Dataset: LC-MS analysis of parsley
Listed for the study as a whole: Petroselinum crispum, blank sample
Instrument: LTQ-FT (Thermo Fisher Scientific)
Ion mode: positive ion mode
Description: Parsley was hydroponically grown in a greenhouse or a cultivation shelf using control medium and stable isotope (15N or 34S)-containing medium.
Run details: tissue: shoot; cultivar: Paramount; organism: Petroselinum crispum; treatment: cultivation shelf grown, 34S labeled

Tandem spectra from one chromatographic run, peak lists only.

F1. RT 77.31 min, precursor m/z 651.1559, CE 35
271.0659; 100% | 433.0446; 5% | 475.2673; 3% | 519.2470; 65% | 565.1949; 6% | 632.2799; 3% | 633.4526; 3%

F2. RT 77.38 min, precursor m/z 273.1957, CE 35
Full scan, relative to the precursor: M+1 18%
144.0196; 100% | 160.9775; 65% | 256.1463; 33%

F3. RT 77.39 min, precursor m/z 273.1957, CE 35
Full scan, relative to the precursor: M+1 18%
144.0244; 91% | 145.0110; 100% | 160.9939; 58% | 162.0583; 71% | 256.3224; 13% | 257.2237; 57%

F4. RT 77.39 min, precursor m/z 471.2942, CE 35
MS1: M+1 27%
147.1153; 4% | 161.1513; 5% | 175.1011; 5% | 215.2060; 5% | 217.1934; 24% | 233.2532; 6% | 235.2467; 21% | 245.1433; 4% | 259.2210; 5% | 277.1343; 7% | 283.1214; 5% | 289.2288; 5% | 301.2473; 4% | 307.2476; 7% | 309.2377; 100% | 319.2430; 5% | 325.3583; 12% | 337.2231; 4% | 343.3098; 13% | 351.2571; 6% | 361.3698; 8% | 379.3900; 7% | 393.3578; 5% | 399.3387; 5% | 417.3936; 29% | 430.1548; 6% | 435.4875; 19% | 453.2586; 55%

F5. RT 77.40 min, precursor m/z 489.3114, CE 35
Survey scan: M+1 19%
147.0123; 10% | 165.1416; 3% | 215.0971; 12% | 221.1258; 7% | 233.1958; 11% | 251.2313; 18% | 269.1207; 7% | 289.3453; 7% | 307.2328; 6% | 325.2522; 100% | 471.3155; 35%

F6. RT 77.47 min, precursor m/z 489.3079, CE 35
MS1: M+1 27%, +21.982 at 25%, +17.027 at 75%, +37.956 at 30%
146.9872; 10% | 165.0181; 2% | 215.1818; 10% | 221.0107; 4% | 233.2569; 8% | 251.2353; 20% | 269.0256; 6% | 289.3579; 5% | 307.1518; 5% | 325.2618; 100% | 359.2250; 5% | 431.2982; 3% | 443.2649; 3% | 453.4382; 3% | 471.3050; 37%

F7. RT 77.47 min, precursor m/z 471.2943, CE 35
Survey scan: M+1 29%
175.2024; 4% | 201.0607; 6% | 215.1390; 5% | 217.1990; 23% | 233.0838; 5% | 235.2411; 19% | 241.2121; 5% | 259.2471; 5% | 277.2760; 5% | 279.2733; 4% | 283.3081; 4% | 289.2995; 5% | 301.2760; 5% | 307.2072; 10% | 309.2473; 100% | 319.2958; 4% | 325.2578; 14% | 337.2354; 4% | 343.2502; 16% | 351.2958; 4% | 361.4025; 8% | 363.3795; 4% | 379.3847; 4% | 399.3016; 6% | 417.4057; 27% | 430.1581; 5% | 435.4167; 20% | 453.2246; 46%

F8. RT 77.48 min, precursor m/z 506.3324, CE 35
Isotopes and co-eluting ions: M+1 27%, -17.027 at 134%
177.1550; 5% | 235.1816; 13% | 269.2195; 4% | 277.7344; 7% | 286.8549; 6% | 288.3323; 4% | 309.3153; 9% | 327.0496; 31% | 339.1642; 10% | 352.3275; 8% | 359.6992; 4% | 373.3539; 7% | 396.1475; 5% | 415.0308; 9% | 432.9405; 10% | 439.9850; 9% | 445.6581; 11% | 446.5171; 5% | 448.2092; 18% | 470.0430; 10% | 471.2856; 100% | 472.7956; 5% | 478.3474; 6% | 479.5818; 4% | 483.3473; 7% | 488.2400; 70% | 488.8886; 41% | 491.4402; 7%

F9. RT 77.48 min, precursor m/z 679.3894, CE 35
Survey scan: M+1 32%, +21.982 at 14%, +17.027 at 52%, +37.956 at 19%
211.1606; 15% | 311.7120; 15% | 367.2567; 25% | 383.3195; 14% | 385.6577; 68% | 393.3913; 28% | 471.4484; 27% | 517.5682; 15% | 519.4926; 15% | 535.2885; 27% | 545.3311; 100% | 546.6867; 30% | 552.2617; 32% | 577.4576; 35% | 596.9047; 27% | 600.5726; 51% | 603.3510; 29% | 604.7148; 34% | 619.2222; 23% | 625.1277; 16% | 630.6981; 17% | 635.7402; 14% | 644.0995; 29% | 647.3430; 23% | 649.3029; 19% | 661.4489; 91% | 662.6782; 18% | 670.9933; 30%

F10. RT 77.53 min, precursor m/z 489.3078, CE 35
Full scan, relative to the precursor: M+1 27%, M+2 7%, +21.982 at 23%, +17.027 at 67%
146.9976; 12% | 215.1520; 13% | 221.1068; 7% | 233.2649; 16% | 251.1974; 19% | 269.2708; 5% | 271.2242; 2% | 289.3161; 9% | 307.2551; 15% | 325.2590; 100% | 359.3886; 9% | 453.1871; 4% | 470.9053; 12% | 471.5521; 41%

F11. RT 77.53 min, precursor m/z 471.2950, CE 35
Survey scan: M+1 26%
147.0691; 5% | 175.0934; 4% | 201.0448; 4% | 215.1931; 6% | 217.1415; 21% | 231.2512; 4% | 233.2725; 5% | 235.2364; 20% | 241.3025; 5% | 247.1854; 4% | 277.2526; 5% | 289.3194; 4% | 301.3533; 4% | 307.2840; 8% | 309.3266; 100% | 319.2441; 4% | 325.3300; 11% | 337.3655; 5% | 343.4030; 12% | 351.2090; 7% | 361.2640; 8% | 363.3376; 4% | 379.3528; 6% | 399.4295; 4% | 417.4243; 31% | 429.7668; 4% | 435.3100; 26% | 453.2570; 46%

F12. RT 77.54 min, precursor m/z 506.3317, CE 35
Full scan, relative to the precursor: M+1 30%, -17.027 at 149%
221.0642; 8% | 287.1358; 6% | 305.3146; 4% | 309.2610; 18% | 327.1357; 38% | 337.2574; 9% | 339.3109; 6% | 390.4636; 6% | 398.2214; 7% | 409.9745; 5% | 421.1104; 4% | 425.8661; 4% | 442.3046; 8% | 445.4669; 9% | 448.3539; 7% | 451.0489; 8% | 453.4082; 8% | 462.2528; 16% | 464.5009; 4% | 469.7403; 8% | 471.3503; 100% | 472.3128; 4% | 479.2583; 7% | 485.2278; 7% | 487.6981; 41% | 488.4623; 67% | 489.0940; 28% | 497.4966; 8%

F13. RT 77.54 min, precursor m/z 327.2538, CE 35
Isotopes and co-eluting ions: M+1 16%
110.9192; 2% | 128.9775; 3% | 135.1376; 2% | 137.0317; 2% | 142.9546; 2% | 155.0185; 2% | 161.0624; 2% | 174.9657; 3% | 213.0978; 4% | 217.2413; 22% | 219.2643; 2% | 227.1316; 4% | 235.1991; 44% | 237.2230; 3% | 249.2292; 6% | 250.9298; 8% | 253.2011; 6% | 281.2040; 3% | 291.3146; 3% | 299.3066; 2% | 309.2239; 100%

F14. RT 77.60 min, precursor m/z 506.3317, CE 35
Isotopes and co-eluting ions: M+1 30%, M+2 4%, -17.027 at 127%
159.1499; 3% | 235.1375; 12% | 282.1615; 3% | 318.1596; 3% | 327.2207; 39% | 340.2562; 3% | 348.3167; 4% | 351.1645; 4% | 359.4349; 2% | 368.7476; 5% | 381.4718; 3% | 393.1841; 3% | 398.2112; 5% | 408.4055; 5% | 433.0047; 5% | 437.0893; 4% | 439.3751; 3% | 446.9629; 7% | 460.3674; 6% | 461.5456; 4% | 470.1466; 3% | 471.4195; 100% | 476.8462; 3% | 478.0811; 8% | 479.3737; 7% | 487.8746; 29% | 489.4419; 5% | 492.2097; 8%

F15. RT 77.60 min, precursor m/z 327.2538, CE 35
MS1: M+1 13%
129.0634; 3% | 142.9859; 3% | 151.1408; 2% | 155.0540; 3% | 213.1484; 5% | 217.1373; 21% | 227.1902; 4% | 235.1437; 33% | 237.2101; 4% | 249.2099; 7% | 250.9057; 8% | 253.1824; 6% | 281.0839; 4% | 291.2879; 5% | 299.3749; 3% | 309.2386; 100%

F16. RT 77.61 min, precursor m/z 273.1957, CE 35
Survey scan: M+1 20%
144.0464; 99% | 145.0470; 100% | 161.0013; 59% | 162.0883; 68% | 256.1140; 18% | 257.2571; 63%

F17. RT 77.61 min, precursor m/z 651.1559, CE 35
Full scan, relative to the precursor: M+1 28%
271.0804; 100% | 403.1411; 4% | 433.1816; 5% | 475.1657; 3% | 519.1160; 56% | 565.1815; 5% | 632.4505; 3% | 633.4642; 3%

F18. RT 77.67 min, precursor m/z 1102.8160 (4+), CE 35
437.4013; 33% | 585.1570; 21% | 624.5688; 29% | 677.4987; 10% | 690.4261; 19% | 728.4908; 60% | 832.0283; 22% | 940.4624; 47% | 974.7539; 36% | 997.4409; 87% | 1013.7501; 32% | 1019.6436; 51% | 1037.0415; 100% | 1040.4414; 10% | 1043.5305; 9% | 1125.2407; 17% | 1485.8414; 36% | 1897.7877; 27%

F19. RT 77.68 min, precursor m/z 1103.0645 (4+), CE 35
600.3851; 15% | 619.8273; 14% | 727.3381; 14% | 940.7034; 16% | 1019.3956; 25% | 1044.7094; 11% | 1049.8989; 18% | 1072.9296; 8% | 1073.6750; 17% | 1079.3412; 11% | 1084.7938; 66% | 1370.8678; 100% | 1567.1234; 9% | 1831.5841; 15%

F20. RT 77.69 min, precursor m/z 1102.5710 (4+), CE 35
449.3868; 19% | 525.2844; 15% | 613.6407; 26% | 732.4818; 54% | 793.4296; 29% | 805.8918; 20% | 807.6071; 43% | 837.2109; 63% | 904.8605; 10% | 919.2260; 42% | 937.3846; 18% | 939.9696; 15% | 1066.3196; 55% | 1070.0543; 32% | 1071.7043; 30% | 1083.4457; 16% | 1084.7739; 15% | 1255.5367; 55% | 1297.6372; 86% | 1386.5692; 100% | 1462.8986; 57%

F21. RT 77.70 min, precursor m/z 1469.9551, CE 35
484.3959; 74% | 1091.8586; 66% | 1391.2903; 94% | 1408.0693; 65% | 1442.2725; 100%

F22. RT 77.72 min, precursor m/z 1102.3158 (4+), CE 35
422.3907; 17% | 676.5565; 41% | 764.0938; 24% | 774.3851; 30% | 822.4788; 100% | 909.7013; 43% | 922.7510; 76% | 937.4327; 60% | 940.5894; 79% | 972.1528; 76% | 977.3735; 56% | 1005.8420; 48% | 1083.9780; 21% | 1319.1445; 88% | 1601.1248; 23% | 1949.1559; 18%

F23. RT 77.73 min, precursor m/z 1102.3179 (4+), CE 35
603.0778; 12% | 711.1755; 4% | 847.5679; 11% | 862.6276; 29% | 940.5212; 77% | 966.6747; 10% | 970.4332; 13% | 997.3545; 11% | 1010.5430; 7% | 1012.4688; 27% | 1036.7035; 20% | 1046.8015; 100% | 1085.7036; 7% | 1214.0925; 52% | 1727.2014; 35%

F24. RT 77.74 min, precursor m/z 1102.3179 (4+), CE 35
308.9939; 19% | 789.6437; 53% | 793.6030; 11% | 859.6157; 13% | 905.2202; 18% | 939.9089; 23% | 958.7919; 14% | 1004.0819; 32% | 1009.8120; 19% | 1017.4468; 35% | 1019.3026; 69% | 1045.5643; 52% | 1058.2209; 37% | 1066.8711; 24% | 1075.0850; 25% | 1084.8741; 39% | 1325.5270; 100% | 1864.2303; 35%

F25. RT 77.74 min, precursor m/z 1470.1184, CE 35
1238.4316; 98% | 1452.1671; 100%

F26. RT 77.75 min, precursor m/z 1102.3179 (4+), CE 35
566.3926; 27% | 775.2365; 19% | 778.2814; 18% | 859.6329; 25% | 874.7621; 64% | 896.7678; 84% | 905.7715; 15% | 929.8694; 44% | 931.8098; 65% | 975.4021; 27% | 977.2932; 31% | 990.5403; 30% | 993.5007; 93% | 1007.4553; 64% | 1012.5015; 63% | 1026.3236; 73% | 1029.4279; 36% | 1041.5117; 44% | 1068.4072; 40% | 1083.0779; 100% | 1121.9373; 40% | 1211.9902; 76% | 1219.6525; 13% | 1282.4066; 35% | 1293.1403; 80% | 1312.2837; 97% | 1332.6282; 11% | 1487.7471; 53%

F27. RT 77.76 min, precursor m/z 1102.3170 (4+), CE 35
724.6134; 41% | 756.2997; 22% | 757.5541; 10% | 878.4847; 24% | 896.6268; 61% | 897.3868; 40% | 902.0670; 100% | 913.4297; 62% | 921.6675; 7% | 922.5568; 22% | 959.8302; 18% | 997.6869; 14% | 1024.3416; 41% | 1079.9500; 18% | 1084.8549; 34% | 1351.9636; 41% | 1447.9589; 20% | 1478.4052; 74% | 1482.8083; 28% | 1508.7137; 9% | 1509.9226; 11%

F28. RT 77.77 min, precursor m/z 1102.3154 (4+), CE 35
448.3172; 32% | 551.3823; 44% | 567.2119; 25% | 603.2572; 13% | 762.3639; 24% | 825.5656; 35% | 872.7166; 32% | 936.7560; 50% | 979.0061; 36% | 980.4094; 27% | 1026.5826; 19% | 1028.6260; 14% | 1073.5948; 11% | 1074.5837; 15% | 1188.4128; 55% | 1364.3068; 28% | 1413.8317; 100% | 1476.2552; 38%

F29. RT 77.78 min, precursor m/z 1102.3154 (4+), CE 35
379.9354; 11% | 552.8428; 20% | 582.0917; 13% | 632.7330; 25% | 674.6402; 24% | 855.0748; 14% | 876.9279; 40% | 1008.7671; 18% | 1022.7078; 94% | 1044.0944; 100% | 1071.8021; 29% | 1074.3662; 33% | 1325.2123; 16% | 1345.0590; 68%

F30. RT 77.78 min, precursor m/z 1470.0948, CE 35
1190.6320; 32% | 1244.5278; 100% | 1315.7787; 68% | 1451.5406; 35% | 1452.5023; 15%
